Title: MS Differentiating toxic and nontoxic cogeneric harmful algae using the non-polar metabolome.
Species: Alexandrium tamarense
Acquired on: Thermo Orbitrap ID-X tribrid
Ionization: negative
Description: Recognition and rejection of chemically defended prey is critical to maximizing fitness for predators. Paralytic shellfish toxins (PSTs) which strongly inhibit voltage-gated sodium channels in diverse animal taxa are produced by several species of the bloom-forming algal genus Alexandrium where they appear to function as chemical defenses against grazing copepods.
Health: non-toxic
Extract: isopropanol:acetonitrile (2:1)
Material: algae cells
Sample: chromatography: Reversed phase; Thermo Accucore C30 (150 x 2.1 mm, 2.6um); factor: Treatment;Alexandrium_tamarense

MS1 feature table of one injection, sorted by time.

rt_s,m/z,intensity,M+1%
94,490.243,2.0e5,-
94,401.254,1.4e5,-
94,421.227,5.6e5,-
94,1023.517,4.7e5,-
94,405.228,3.2e5,-
94,496.306,3.1e5,32
94,560.343,3.1e5,30
94,413.270,2.5e5,-
94,1025.479,2.3e5,-
94,874.432,1.2e5,-
94,353.233,1.2e5,-
94,620.313,1.2e5,-
94,601.029,9.7e4,-
95,941.660,2.2e5,62
95,751.406,1.7e5,-
95,1065.667,1.6e5,83
95,1217.860,1.1e5,85
95,231.932,8.9e4,-
95,574.320,2.8e5,31
95,679.333,1.3e5,-
95,1004.081,1.0e5,-
95,481.258,8.9e4,-
95,425.107,8.9e4,-
96,951.689,1.6e5,74
96,551.034,1.0e5,-
96,342.215,9.0e4,-
96,877.459,2.9e5,-
96,862.414,1.4e5,-
96,463.216,1.2e5,48
96,869.418,1.1e5,-
96,213.015,9.2e4,-
96,537.018,9.0e4,-
97,1022.505,4.7e5,-
97,881.418,3.5e5,50
97,655.333,2.8e5,33
97,1067.700,1.3e5,78
97,383.223,5.1e5,34
97,341.212,3.9e5,-
97,667.333,3.2e5,32
97,477.271,2.1e5,-
97,693.349,1.7e5,-
97,660.375,1.4e5,-
98,707.344,2.4e5,-
98,618.385,1.2e5,-
98,295.228,1.1e5,-
99,861.410,1.8e5,-
99,405.017,1.1e5,-
99,534.283,1.1e5,-
99,590.354,1.7e5,-
99,337.184,1.4e5,-
99,473.004,1.0e5,-
99,728.423,8.8e4,-
100,466.295,3.6e5,23
100,580.271,1.8e5,-
100,873.428,1.7e5,-
100,883.434,1.6e5,-
100,749.375,1.0e5,59
100,566.354,2.5e5,34
100,675.355,1.5e5,-
100,618.960,1.4e5,-
101,249.150,1.3e5,-
101,192.989,1.2e5,-
101,720.345,1.1e5,-
101,411.254,5.3e5,24
101,397.238,4.2e5,31
101,397.227,3.9e5,23
101,695.365,3.6e5,35
101,799.376,2.5e5,44
101,435.312,2.0e5,37
101,771.381,1.9e5,37
101,598.333,1.7e5,-
101,464.256,1.3e5,-
101,532.350,1.0e5,-
101,468.292,9.8e4,-
101,913.436,9.8e4,-
101,705.349,9.6e4,-
102,1023.517,4.8e5,-
102,578.248,1.1e5,-
102,736.323,1.1e5,-
102,487.020,1.1e5,-
102,1019.486,1.1e5,-
102,624.238,1.0e5,-
102,383.014,9.0e4,-
102,506.304,1.1e5,-
102,911.421,9.4e4,-
103,674.352,3.8e5,-
103,596.336,3.8e5,33
103,441.253,2.0e5,-
103,1144.680,1.9e5,65
103,845.433,1.5e5,-
103,897.450,9.2e4,77
103,501.287,8.8e4,-
104,697.290,2.0e5,33
104,652.303,1.8e5,-
104,381.264,1.1e5,-
104,357.207,3.4e5,34
104,690.386,1.5e5,-
104,703.380,1.5e5,-
104,485.280,1.1e5,-
104,651.376,1.0e5,-
